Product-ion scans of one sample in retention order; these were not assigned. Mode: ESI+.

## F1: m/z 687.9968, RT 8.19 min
99.086 43
157.127 100
215.169 42

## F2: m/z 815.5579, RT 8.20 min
81.037 3
87.049 2
99.088 2
117.096 12
175.138 11
186.127 7
215.148 3
233.178 6
255.163 2
291.219 3
313.200 2
389.249 2
621.424 2
795.540 2
815.561 100

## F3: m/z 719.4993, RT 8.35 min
157.125 9
551.329 6
664.446 4
719.496 100

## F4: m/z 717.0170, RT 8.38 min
157.126 100
495.264 69
551.330 73
607.391 77

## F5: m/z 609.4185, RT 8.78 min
117.095 10
175.139 7
447.280 5
609.416 100

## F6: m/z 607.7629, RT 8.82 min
117.096 65
175.135 31
389.244 32
605.418 100

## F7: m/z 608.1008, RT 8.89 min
115.081 37
313.201 46
389.270 48
437.196 60
447.290 42
505.341 50
605.425 100

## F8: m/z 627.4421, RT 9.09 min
117.096 49
175.136 42
223.069 35
313.199 22
355.072 40
371.242 20
447.295 22
560.027 27
624.042 100
625.037 28

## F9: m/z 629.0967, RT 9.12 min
115.079 2
117.097 9
175.138 6
225.046 3
233.179 4
299.064 3
351.235 2
355.071 3
359.029 2
371.238 3
389.258 5
429.284 2
447.293 2
467.311 3
505.333 2
629.094 100

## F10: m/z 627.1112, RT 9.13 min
117.096 34
175.135 19
223.067 14
233.181 11
291.219 14
299.068 16
313.202 16
355.075 28
356.069 10
389.246 12
487.323 14
540.009 11
542.013 10
624.034 100
625.047 11

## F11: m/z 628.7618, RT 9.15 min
115.082 3
117.095 9
175.137 9
224.068 3
225.057 2
233.178 2
299.062 3
313.202 4
331.217 4
355.079 3
371.239 2
389.261 2
467.313 3
563.383 2
621.420 3
628.762 100

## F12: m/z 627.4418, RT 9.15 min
117.097 31
157.110 17
175.138 33
223.067 18
233.176 24
285.014 16
299.066 16
355.074 22
371.247 17
389.257 20
429.287 17
542.018 18
624.033 100
625.037 22
625.298 20

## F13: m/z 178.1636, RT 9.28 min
121.090 5
134.102 8
148.118 11
149.125 100
150.126 9
178.162 41

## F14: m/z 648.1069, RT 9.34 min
117.096 11
313.201 7
608.422 34
609.417 12
621.415 7
646.423 9
648.107 100

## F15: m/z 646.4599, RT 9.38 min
81.038 68
117.099 100
175.135 97
233.181 96
487.330 71
608.425 89

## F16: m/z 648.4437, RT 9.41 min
117.096 13
175.140 11
186.129 5
233.180 9
371.242 3
389.253 4
447.297 4
608.426 3
646.429 6
646.846 3
646.938 3
648.444 100

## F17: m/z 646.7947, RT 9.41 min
117.096 83
175.139 100
186.127 46
233.175 75
389.260 55
487.317 46
608.434 62

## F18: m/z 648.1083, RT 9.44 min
117.096 12
175.137 10
233.175 6
255.161 3
313.198 3
380.248 3
389.256 6
409.273 4
429.286 4
467.310 3
487.325 4
496.333 2
505.334 3
608.416 3
646.424 5
648.111 100

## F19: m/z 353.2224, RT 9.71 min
124.092 14
148.092 38
189.118 4
213.121 5
230.106 4
230.144 100
231.142 13
254.142 5

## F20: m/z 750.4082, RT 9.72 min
226.956 2
709.381 100
710.383 48
711.380 47
712.383 19
713.385 3

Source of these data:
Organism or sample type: Staphylococcus aureus
Mass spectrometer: maXis
Preparation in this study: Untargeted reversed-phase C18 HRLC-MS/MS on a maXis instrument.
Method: RP-C18 untargeted LC-MS/MS, maXis
Medium: RPMI
Title: UCSD U01 iARM Set01 COM01 RPMI Metabolomics Untargeted RP-C18
Keywords: UCSD U01
